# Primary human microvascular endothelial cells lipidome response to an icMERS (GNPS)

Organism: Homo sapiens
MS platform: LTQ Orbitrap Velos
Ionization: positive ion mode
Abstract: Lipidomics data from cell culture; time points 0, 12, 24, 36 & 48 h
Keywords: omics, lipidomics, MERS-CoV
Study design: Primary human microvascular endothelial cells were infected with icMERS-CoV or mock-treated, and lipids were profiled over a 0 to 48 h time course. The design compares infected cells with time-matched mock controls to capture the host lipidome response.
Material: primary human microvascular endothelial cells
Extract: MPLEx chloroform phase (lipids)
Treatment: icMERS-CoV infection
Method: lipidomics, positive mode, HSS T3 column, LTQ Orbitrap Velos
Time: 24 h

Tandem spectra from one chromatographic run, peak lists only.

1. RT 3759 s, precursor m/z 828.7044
810.7803 Th / 26
687.7156 Th / 10
185.0603 Th / 14
184.0324 Th / 100

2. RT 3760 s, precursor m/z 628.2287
611.0975 Th / 67
609.8375 Th / 11
373.1156 Th / 12
371.1175 Th / 18
342.3163 Th / 27
341.3237 Th / 100
297.0935 Th / 18
287.2479 Th / 17
269.2007 Th / 18
223.0971 Th / 18

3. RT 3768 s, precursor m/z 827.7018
809.7944 Th / 21
686.7121 Th / 13
184.0743 Th / 100

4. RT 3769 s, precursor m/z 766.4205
340.3185 Th / 5
295.3172 Th / 36
294.3144 Th / 40
264.2674 Th / 11
184.0728 Th / 100

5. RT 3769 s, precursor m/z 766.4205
748.7438 Th / 89
723.5409 Th / 45
668.6106 Th / 45
641.6978 Th / 43
625.5962 Th / 89
586.7505 Th / 64
340.2659 Th / 43
295.2885 Th / 97
294.3329 Th / 91
184.0558 Th / 100

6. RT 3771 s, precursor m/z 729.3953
712.1584 Th / 100
698.1091 Th / 5
671.8400 Th / 4
355.2689 Th / 10
352.3521 Th / 27
351.4222 Th / 16
342.1796 Th / 7
334.3843 Th / 7
333.2799 Th / 4

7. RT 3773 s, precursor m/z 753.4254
735.6992 Th / 98
734.6949 Th / 31
697.6418 Th / 40
696.6475 Th / 38
612.5953 Th / 42
393.2684 Th / 87
392.3255 Th / 100
365.3001 Th / 36
364.2854 Th / 44
362.2867 Th / 32

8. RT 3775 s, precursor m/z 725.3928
708.2714 Th / 61
707.0690 Th / 6
351.3277 Th / 100
340.0079 Th / 19
333.3266 Th / 24

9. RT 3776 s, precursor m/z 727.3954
710.2612 Th / 100
708.4941 Th / 6
352.3831 Th / 35
351.3103 Th / 69
342.0751 Th / 11
340.9929 Th / 5
339.9840 Th / 12
335.3547 Th / 14
334.3691 Th / 8
333.3544 Th / 16

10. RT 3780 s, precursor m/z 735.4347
718.4841 Th / 55
717.8201 Th / 37
716.5337 Th / 6
379.3578 Th / 100
361.3782 Th / 38
322.0040 Th / 74
185.0394 Th / 8
184.0402 Th / 81

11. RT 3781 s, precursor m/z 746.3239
728.7145 Th / 11
727.7134 Th / 17
605.6104 Th / 100
604.9276 Th / 8
184.0409 Th / 85

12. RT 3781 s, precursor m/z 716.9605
700.6905 Th / 10
699.7468 Th / 76
698.7471 Th / 100
680.8370 Th / 12
661.5305 Th / 40
660.5775 Th / 15
657.8044 Th / 12
656.7574 Th / 12
575.5190 Th / 13
184.0631 Th / 19

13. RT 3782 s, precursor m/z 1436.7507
1392.9700 Th / 36
1382.5312 Th / 100
1163.1327 Th / 26
1142.7394 Th / 19
1077.0300 Th / 48
989.9694 Th / 39
869.4436 Th / 24
838.3698 Th / 46
824.7163 Th / 57
402.3815 Th / 21

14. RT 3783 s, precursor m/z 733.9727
185.0764 Th / 11
184.0729 Th / 100

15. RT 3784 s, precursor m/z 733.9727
716.7869 Th / 5
715.8389 Th / 15
675.8636 Th / 4
592.7037 Th / 7
185.0709 Th / 4
184.0777 Th / 100

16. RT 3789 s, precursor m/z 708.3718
663.4521 Th / 43
660.5059 Th / 6
607.3896 Th / 83
551.3267 Th / 57
495.2648 Th / 12
339.3244 Th / 31
231.0757 Th / 5
186.0775 Th / 6
185.0765 Th / 21
184.0730 Th / 100

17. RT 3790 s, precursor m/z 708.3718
691.6617 Th / 15
690.6534 Th / 29
689.7462 Th / 8
673.7007 Th / 6
663.4803 Th / 100
607.3793 Th / 5
351.3918 Th / 7
184.0468 Th / 7

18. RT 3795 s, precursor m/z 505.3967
488.4544 Th / 13
487.4877 Th / 100
486.5644 Th / 12
469.4839 Th / 15
446.4071 Th / 8
282.2376 Th / 9
223.0948 Th / 8
193.1848 Th / 9
151.1310 Th / 12
137.1831 Th / 9

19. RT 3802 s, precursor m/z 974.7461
958.0338 Th / 4
956.8023 Th / 100
915.2004 Th / 7
650.7369 Th / 6
632.6431 Th / 69
614.5204 Th / 7
297.1580 Th / 4

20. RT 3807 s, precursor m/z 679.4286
661.6853 Th / 9
623.3410 Th / 100
567.3113 Th / 26

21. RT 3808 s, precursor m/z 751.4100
734.4639 Th / 100
733.8444 Th / 19
732.7615 Th / 6
695.5740 Th / 7
636.2388 Th / 5
594.1319 Th / 6
580.1923 Th / 6
566.3326 Th / 7
524.0852 Th / 5
339.9626 Th / 16

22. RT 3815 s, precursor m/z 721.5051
704.7563 Th / 41
703.7656 Th / 77
702.8043 Th / 29
686.8611 Th / 36
665.6953 Th / 25
663.8334 Th / 14
661.7542 Th / 15
660.7877 Th / 13
185.0266 Th / 16
184.0782 Th / 100

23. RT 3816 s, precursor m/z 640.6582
640.6583 Th / 100
622.6536 Th / 15
566.5861 Th / 11
552.5700 Th / 13
538.5540 Th / 13
524.5387 Th / 9
482.4918 Th / 6
468.4765 Th / 8
454.4607 Th / 12
296.3305 Th / 21

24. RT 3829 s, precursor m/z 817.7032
799.7812 Th / 30
632.6418 Th / 5
186.0339 Th / 9
185.0543 Th / 28
184.0796 Th / 100

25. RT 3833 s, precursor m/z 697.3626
680.5717 Th / 100
679.6964 Th / 63
678.8641 Th / 27
641.5196 Th / 23
566.6521 Th / 31
323.3124 Th / 64
312.2939 Th / 24
311.2893 Th / 86
310.2972 Th / 35
309.2759 Th / 48

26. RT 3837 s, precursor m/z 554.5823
536.6096 Th / 6
535.5990 Th / 28
506.5636 Th / 15
301.3298 Th / 4
298.3338 Th / 8
297.3337 Th / 43
296.3303 Th / 33
219.1381 Th / 6
201.1268 Th / 100
173.0956 Th / 29

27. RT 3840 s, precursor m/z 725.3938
708.1729 Th / 91
706.8282 Th / 19
669.7507 Th / 11
351.3734 Th / 100
340.0449 Th / 20
333.3891 Th / 21

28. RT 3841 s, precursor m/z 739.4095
722.2849 Th / 46
721.1815 Th / 9
615.7661 Th / 5
614.7957 Th / 5
365.3329 Th / 100
347.3456 Th / 26
339.9706 Th / 23

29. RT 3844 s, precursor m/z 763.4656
746.5627 Th / 25
745.8549 Th / 15
744.6823 Th / 6
622.6835 Th / 14
621.6641 Th / 11
578.6279 Th / 7
407.4246 Th / 100
389.4388 Th / 39
322.0388 Th / 22
184.0672 Th / 37

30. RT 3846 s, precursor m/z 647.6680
629.6934 Th / 100
611.7026 Th / 20
591.6044 Th / 13
363.3359 Th / 10
341.3320 Th / 23
289.2387 Th / 31
193.1842 Th / 16
179.2027 Th / 7
165.1610 Th / 8
151.1405 Th / 12

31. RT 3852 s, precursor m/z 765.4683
748.5410 Th / 76
747.9068 Th / 50
709.6771 Th / 15
580.5573 Th / 24
409.4459 Th / 88
408.4568 Th / 69
407.4638 Th / 100
389.4753 Th / 41
324.0954 Th / 17
322.1472 Th / 19

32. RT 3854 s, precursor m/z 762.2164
417.0335 Th / 7
361.0247 Th / 6
343.0144 Th / 9
301.0578 Th / 8
283.0475 Th / 12
282.0508 Th / 6
281.0503 Th / 9
185.0762 Th / 10
184.0728 Th / 100
149.0443 Th / 10

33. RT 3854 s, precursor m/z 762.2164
621.6584 Th / 43
620.6497 Th / 100
507.0999 Th / 93
506.1076 Th / 57
505.1305 Th / 81
431.0869 Th / 50
283.0443 Th / 83
282.0481 Th / 44
281.0342 Th / 55
184.0707 Th / 94

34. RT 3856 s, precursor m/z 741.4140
724.5872 Th / 61
723.8241 Th / 100
722.9240 Th / 39
468.4224 Th / 41
467.4659 Th / 44
367.3879 Th / 46
366.4304 Th / 38
365.3715 Th / 73
349.4127 Th / 14
342.0155 Th / 17

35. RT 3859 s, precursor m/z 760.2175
417.0332 Th / 51
343.0142 Th / 46
341.0167 Th / 59
299.0609 Th / 66
283.0474 Th / 45
282.0511 Th / 41
281.0502 Th / 100
221.0838 Th / 53
184.0729 Th / 84
149.0444 Th / 75

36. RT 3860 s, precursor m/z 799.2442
781.7637 Th / 64
780.7095 Th / 35
763.5249 Th / 8
741.6693 Th / 10
740.6590 Th / 35
739.6614 Th / 100
658.6743 Th / 47
657.6379 Th / 87
615.6642 Th / 17
184.0198 Th / 78

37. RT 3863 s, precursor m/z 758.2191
429.0874 Th / 18
415.0356 Th / 55
359.0276 Th / 46
355.0692 Th / 43
341.0169 Th / 68
299.0610 Th / 66
281.0504 Th / 100
225.0425 Th / 24
221.0838 Th / 46
149.0445 Th / 53

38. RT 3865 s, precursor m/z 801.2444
783.8750 Th / 25
782.8536 Th / 29
765.7858 Th / 6
741.7650 Th / 9
660.7287 Th / 17
659.6449 Th / 23
646.5504 Th / 4
645.8528 Th / 6
184.0680 Th / 100

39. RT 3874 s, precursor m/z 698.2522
299.0610 Th / 25
295.1024 Th / 28
282.0508 Th / 22
281.0505 Th / 36
239.0944 Th / 29
225.0425 Th / 61
222.0846 Th / 41
221.0839 Th / 100
207.0320 Th / 25
149.0445 Th / 55

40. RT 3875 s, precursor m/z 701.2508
282.0508 Th / 26
281.0504 Th / 29
239.0944 Th / 30
227.0387 Th / 27
226.0426 Th / 33
225.0425 Th / 61
223.0806 Th / 46
222.0844 Th / 57
221.0838 Th / 100
149.0445 Th / 71

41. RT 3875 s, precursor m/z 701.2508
684.3073 Th / 77
683.6577 Th / 100
372.0767 Th / 38
371.1202 Th / 47
370.0986 Th / 48
297.0606 Th / 38
296.0691 Th / 43
295.0434 Th / 38
222.0495 Th / 36
221.0598 Th / 50

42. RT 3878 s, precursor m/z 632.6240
632.6312 Th / 6
614.6153 Th / 6
613.6095 Th / 9
283.2818 Th / 24
282.2786 Th / 25
266.2745 Th / 22
265.2712 Th / 98
264.2680 Th / 100
253.2717 Th / 12
252.2683 Th / 13

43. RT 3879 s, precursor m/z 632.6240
614.5632 Th / 44
613.6769 Th / 100
602.6689 Th / 7
601.6260 Th / 15
283.3181 Th / 4
282.3220 Th / 5
266.2838 Th / 6
265.2936 Th / 40

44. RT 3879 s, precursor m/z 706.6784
689.6559 Th / 57
688.7438 Th / 100
687.7454 Th / 12
671.7177 Th / 16
648.6524 Th / 69
630.5441 Th / 47
580.4681 Th / 54
579.4467 Th / 18
407.3314 Th / 10
184.0418 Th / 61

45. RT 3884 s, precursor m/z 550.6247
550.6318 Th / 100
532.5432 Th / 1
300.3256 Th / 1

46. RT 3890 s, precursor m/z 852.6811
834.8338 Th / 4
793.6740 Th / 5
792.7891 Th / 4
711.6768 Th / 75
184.0241 Th / 100

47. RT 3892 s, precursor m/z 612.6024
594.7268 Th / 6
366.3950 Th / 5
264.2966 Th / 100

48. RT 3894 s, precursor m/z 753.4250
736.3346 Th / 44
735.0494 Th / 5
379.4238 Th / 100
378.7853 Th / 7
361.3882 Th / 39
340.0080 Th / 21

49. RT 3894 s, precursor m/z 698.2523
369.1208 Th / 14
299.0610 Th / 26
295.1022 Th / 33
281.0504 Th / 40
239.0944 Th / 30
225.0425 Th / 56
221.0838 Th / 100
207.0319 Th / 22
149.0445 Th / 45
147.0652 Th / 16

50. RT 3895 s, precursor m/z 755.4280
738.4092 Th / 71
737.5414 Th / 26
381.4594 Th / 77
380.3910 Th / 55
379.3920 Th / 100
362.3768 Th / 17
361.3918 Th / 32
342.0590 Th / 16
341.0387 Th / 10
340.0631 Th / 18

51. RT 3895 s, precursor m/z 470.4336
470.5296 Th / 100
469.8445 Th / 10

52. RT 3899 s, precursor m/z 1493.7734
1475.3684 Th / 44
1418.9276 Th / 49
1266.0100 Th / 46
1237.8644 Th / 48
1133.8081 Th / 41
954.7686 Th / 43
883.7112 Th / 100
870.7673 Th / 52
627.4722 Th / 60
619.0757 Th / 76

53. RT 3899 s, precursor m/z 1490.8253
1472.7522 Th / 100
1396.8912 Th / 27
1313.0366 Th / 34
1107.3202 Th / 34
1103.7208 Th / 31
1077.9119 Th / 59
1061.9535 Th / 33
860.7444 Th / 28
573.6531 Th / 27
571.7709 Th / 38

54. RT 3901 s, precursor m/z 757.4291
740.1182 Th / 100
738.7431 Th / 20
382.3262 Th / 11
381.3547 Th / 73
380.4208 Th / 46
379.3792 Th / 18
363.3599 Th / 24
361.3807 Th / 8
342.9929 Th / 6
341.9833 Th / 16

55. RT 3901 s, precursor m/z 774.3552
756.7470 Th / 11
755.7654 Th / 17
633.6680 Th / 100
632.6897 Th / 8
393.2981 Th / 6
392.2681 Th / 5
390.2839 Th / 4
184.0505 Th / 30

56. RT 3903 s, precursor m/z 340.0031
340.0041 Th / 100
276.0421 Th / 21
263.0113 Th / 1
218.9847 Th / 3
216.9888 Th / 1
196.9827 Th / 5
130.9911 Th / 13
121.0189 Th / 2
118.9909 Th / 1
104.0160 Th / 2

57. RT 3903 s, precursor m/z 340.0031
323.3471 Th / 6
322.3906 Th / 9
276.0754 Th / 100
263.1545 Th / 16
218.9584 Th / 11
131.1078 Th / 4
104.0593 Th / 21

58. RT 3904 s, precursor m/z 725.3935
669.4990 Th / 74
613.4363 Th / 100
557.3734 Th / 9
340.0040 Th / 5

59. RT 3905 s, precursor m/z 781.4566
763.7265 Th / 12
762.7874 Th / 6
640.6613 Th / 100
639.6750 Th / 34
393.2957 Th / 10
392.3333 Th / 13
390.2700 Th / 7
389.4743 Th / 5

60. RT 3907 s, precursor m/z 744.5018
736.6082 Th / 5
673.2449 Th / 6
669.8560 Th / 5
603.5325 Th / 22
521.0862 Th / 5
469.5336 Th / 5
388.2198 Th / 5
184.0728 Th / 100
123.1151 Th / 6
109.1007 Th / 7

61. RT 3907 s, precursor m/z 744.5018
727.8714 Th / 6
726.8111 Th / 63
725.9536 Th / 16
709.6627 Th / 5
684.7240 Th / 7
603.5424 Th / 100
474.3153 Th / 4
184.1037 Th / 12

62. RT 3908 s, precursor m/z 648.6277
631.6301 Th / 5
630.7086 Th / 100
612.7603 Th / 7

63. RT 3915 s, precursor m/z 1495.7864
1478.1737 Th / 90
1477.3781 Th / 59
1460.1456 Th / 55
1403.5913 Th / 98
897.7352 Th / 100
891.7375 Th / 72
890.7344 Th / 54
873.4661 Th / 64
869.6083 Th / 65
778.4662 Th / 74

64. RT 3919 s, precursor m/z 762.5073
745.6269 Th / 24
744.7329 Th / 32
743.8889 Th / 11
727.7185 Th / 16
702.6752 Th / 8
701.6919 Th / 9
621.5238 Th / 11
577.4937 Th / 76
185.0828 Th / 8
184.0046 Th / 100

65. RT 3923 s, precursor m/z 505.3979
488.4970 Th / 17
487.5248 Th / 100
486.6768 Th / 9
421.5147 Th / 7
379.3235 Th / 8
253.2018 Th / 8
193.2037 Th / 13
151.1543 Th / 13
137.1631 Th / 7
109.1278 Th / 8

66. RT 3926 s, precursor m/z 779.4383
762.3447 Th / 100
760.9296 Th / 9
744.6698 Th / 8
650.2151 Th / 6
636.2900 Th / 6
594.2922 Th / 7
405.3404 Th / 12
371.9955 Th / 6
370.9994 Th / 11
339.9459 Th / 14

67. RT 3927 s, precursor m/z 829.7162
812.7313 Th / 38
689.6669 Th / 12
645.5887 Th / 7
184.9982 Th / 14
184.0627 Th / 100

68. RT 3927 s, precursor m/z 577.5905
577.5958 Th / 100
559.5823 Th / 15
151.1478 Th / 10
149.1322 Th / 11
137.1322 Th / 15
123.1165 Th / 27
111.1164 Th / 13
109.1008 Th / 26
97.1007 Th / 17
95.0850 Th / 17

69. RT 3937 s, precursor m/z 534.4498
517.5266 Th / 22
516.5993 Th / 100
506.6778 Th / 12
476.5684 Th / 16
296.3672 Th / 15
284.3569 Th / 17

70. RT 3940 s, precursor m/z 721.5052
185.0765 Th / 10
184.0730 Th / 100

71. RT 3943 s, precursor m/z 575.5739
557.5932 Th / 100
539.5827 Th / 9
519.5158 Th / 9
491.4368 Th / 9
449.4199 Th / 10
393.4435 Th / 10
365.4073 Th / 11
351.3805 Th / 10
323.3321 Th / 10
281.2827 Th / 10

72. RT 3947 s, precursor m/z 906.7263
888.9625 Th / 17
887.9309 Th / 8
871.7722 Th / 22
853.9626 Th / 5
765.7288 Th / 9
723.6706 Th / 5
615.7044 Th / 7
592.5369 Th / 9
569.5136 Th / 7
184.0836 Th / 100

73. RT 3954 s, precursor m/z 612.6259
612.6340 Th / 100
595.5944 Th / 9
594.7172 Th / 29
593.7351 Th / 8
577.6818 Th / 10
559.5793 Th / 9
547.5621 Th / 11
357.0961 Th / 12
264.2901 Th / 8
191.1375 Th / 9

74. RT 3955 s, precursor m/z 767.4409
750.5514 Th / 21
749.8448 Th / 37
748.6776 Th / 9
711.6545 Th / 13
393.4001 Th / 100
375.3649 Th / 36
340.0825 Th / 19
184.1346 Th / 5

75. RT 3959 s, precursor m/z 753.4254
736.3842 Th / 35
735.7491 Th / 13
734.6328 Th / 7
697.5156 Th / 7
696.5829 Th / 6
392.4064 Th / 4
379.3492 Th / 100
361.3394 Th / 33
339.9540 Th / 21

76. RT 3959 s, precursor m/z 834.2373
417.0342 Th / 21
357.0671 Th / 69
356.0699 Th / 46
355.0695 Th / 100
299.0613 Th / 29
281.0507 Th / 42
221.0840 Th / 51
185.0766 Th / 22
184.0731 Th / 82
149.0446 Th / 27

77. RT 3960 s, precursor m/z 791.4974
775.5197 Th / 30
774.6424 Th / 21
773.6976 Th / 8
651.6532 Th / 9
607.6160 Th / 32
436.4769 Th / 100
435.4840 Th / 51
418.4442 Th / 52
417.4419 Th / 19
321.9844 Th / 26

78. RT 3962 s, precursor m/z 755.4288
738.4150 Th / 51
737.7231 Th / 100
736.7745 Th / 37
699.5980 Th / 22
614.6356 Th / 18
381.3725 Th / 42
380.3709 Th / 21
379.3280 Th / 61
363.4117 Th / 22
361.3448 Th / 24

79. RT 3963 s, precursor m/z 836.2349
358.0674 Th / 34
357.0674 Th / 100
356.0698 Th / 55
355.0691 Th / 57
283.0476 Th / 42
281.0505 Th / 44
223.0797 Th / 37
221.0839 Th / 52
184.0729 Th / 75
149.0444 Th / 46

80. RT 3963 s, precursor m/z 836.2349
818.9106 Th / 40
651.5678 Th / 19
476.3768 Th / 95
359.0710 Th / 33
358.0593 Th / 46
357.0601 Th / 100
356.0885 Th / 58
355.0601 Th / 59
283.0490 Th / 20
281.0822 Th / 17

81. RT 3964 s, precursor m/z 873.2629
855.9573 Th / 46
854.9523 Th / 61
837.9313 Th / 13
829.5294 Th / 14
814.8715 Th / 12
813.8655 Th / 18
688.7709 Th / 56
687.7219 Th / 100
599.5708 Th / 23
184.0999 Th / 72

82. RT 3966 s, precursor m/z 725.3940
708.4813 Th / 43
707.8129 Th / 78
706.8963 Th / 22
669.5772 Th / 43
668.5944 Th / 12
365.3511 Th / 14
364.4340 Th / 20
351.3113 Th / 100
340.0121 Th / 23
333.3697 Th / 22

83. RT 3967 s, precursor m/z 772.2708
355.0694 Th / 11
299.0612 Th / 26
295.1024 Th / 27
281.0505 Th / 38
239.0945 Th / 30
225.0426 Th / 53
221.0839 Th / 100
207.0320 Th / 20
149.0446 Th / 41
147.0653 Th / 14

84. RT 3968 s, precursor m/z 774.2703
299.0606 Th / 22
295.1023 Th / 20
281.0503 Th / 34
239.0943 Th / 34
225.0424 Th / 57
223.0804 Th / 25
222.0845 Th / 27
221.0837 Th / 100
184.0729 Th / 29
149.0444 Th / 51

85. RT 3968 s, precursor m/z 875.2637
858.9653 Th / 19
857.8560 Th / 64
856.8802 Th / 37
815.9270 Th / 31
815.1403 Th / 24
690.7358 Th / 100
689.8828 Th / 22
601.6913 Th / 35
488.4774 Th / 18
184.0305 Th / 18

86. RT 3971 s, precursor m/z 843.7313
825.8638 Th / 30
658.6948 Th / 6
184.0889 Th / 100

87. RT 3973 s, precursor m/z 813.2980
796.7563 Th / 8
795.7099 Th / 14
673.6700 Th / 100
629.5853 Th / 19
475.3629 Th / 19
474.3807 Th / 12
184.0529 Th / 18

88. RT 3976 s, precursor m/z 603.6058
603.6042 Th / 64
585.6203 Th / 100
567.6002 Th / 12
519.5439 Th / 12
477.4786 Th / 9
463.4085 Th / 10
435.4236 Th / 10
421.4111 Th / 9
407.3599 Th / 9
393.3720 Th / 9

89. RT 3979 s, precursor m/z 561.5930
544.5386 Th / 13
543.5284 Th / 100
525.5257 Th / 8
519.6226 Th / 12
503.5180 Th / 28
477.5449 Th / 15
435.4364 Th / 9
393.3811 Th / 8
351.3183 Th / 7
123.0736 Th / 8

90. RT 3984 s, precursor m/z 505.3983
488.4758 Th / 90
487.5089 Th / 100
435.4605 Th / 10
379.3945 Th / 13
351.3445 Th / 14
309.3694 Th / 12
264.2981 Th / 15
193.2332 Th / 16
165.1984 Th / 10
151.1660 Th / 20

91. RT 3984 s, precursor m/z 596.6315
596.6399 Th / 100
579.5981 Th / 16
578.6548 Th / 12
561.5959 Th / 5
324.3746 Th / 7
296.2964 Th / 9
295.2979 Th / 5
268.2596 Th / 8
267.2610 Th / 5
201.1234 Th / 6

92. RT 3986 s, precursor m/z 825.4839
808.3764 Th / 100
806.9744 Th / 8
769.5770 Th / 53
713.5085 Th / 5
699.4449 Th / 7
451.5007 Th / 70
184.0422 Th / 5

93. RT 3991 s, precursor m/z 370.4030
353.4076 Th / 9
352.4569 Th / 57
314.3960 Th / 100
300.3445 Th / 32

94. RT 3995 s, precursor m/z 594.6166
577.6485 Th / 58
576.7335 Th / 38
575.8566 Th / 6
559.6365 Th / 11
481.6574 Th / 5
328.4030 Th / 19
295.3398 Th / 100
267.3055 Th / 100
239.2710 Th / 50

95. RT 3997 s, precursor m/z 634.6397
634.6323 Th / 8
616.6324 Th / 8
284.2847 Th / 8
283.2819 Th / 22
282.2786 Th / 17
266.2744 Th / 34
265.2712 Th / 100
264.2680 Th / 73
253.2716 Th / 12
252.2682 Th / 10

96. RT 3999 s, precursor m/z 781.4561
764.5450 Th / 19
763.9100 Th / 16
407.4175 Th / 100
389.4175 Th / 45
339.9885 Th / 16

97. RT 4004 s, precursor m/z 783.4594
766.4223 Th / 71
765.2186 Th / 19
409.4193 Th / 99
408.4323 Th / 79
407.4300 Th / 100
391.4321 Th / 32
390.4237 Th / 29
389.4406 Th / 48
341.9902 Th / 14
340.0834 Th / 19

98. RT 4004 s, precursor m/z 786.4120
768.7974 Th / 61
767.8477 Th / 53
699.7522 Th / 13
645.7170 Th / 15
474.4302 Th / 92
448.3997 Th / 13
395.3942 Th / 26
392.3276 Th / 63
390.4343 Th / 11
184.0569 Th / 100

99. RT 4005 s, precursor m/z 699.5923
681.5744 Th / 50
429.2833 Th / 100
375.2796 Th / 15
357.2648 Th / 49
269.2701 Th / 6

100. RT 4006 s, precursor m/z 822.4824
805.8179 Th / 26
804.7645 Th / 52
605.5657 Th / 100
577.5306 Th / 59
549.5562 Th / 98
523.4548 Th / 25
521.4342 Th / 54
495.5093 Th / 98
467.3549 Th / 50
184.0392 Th / 100
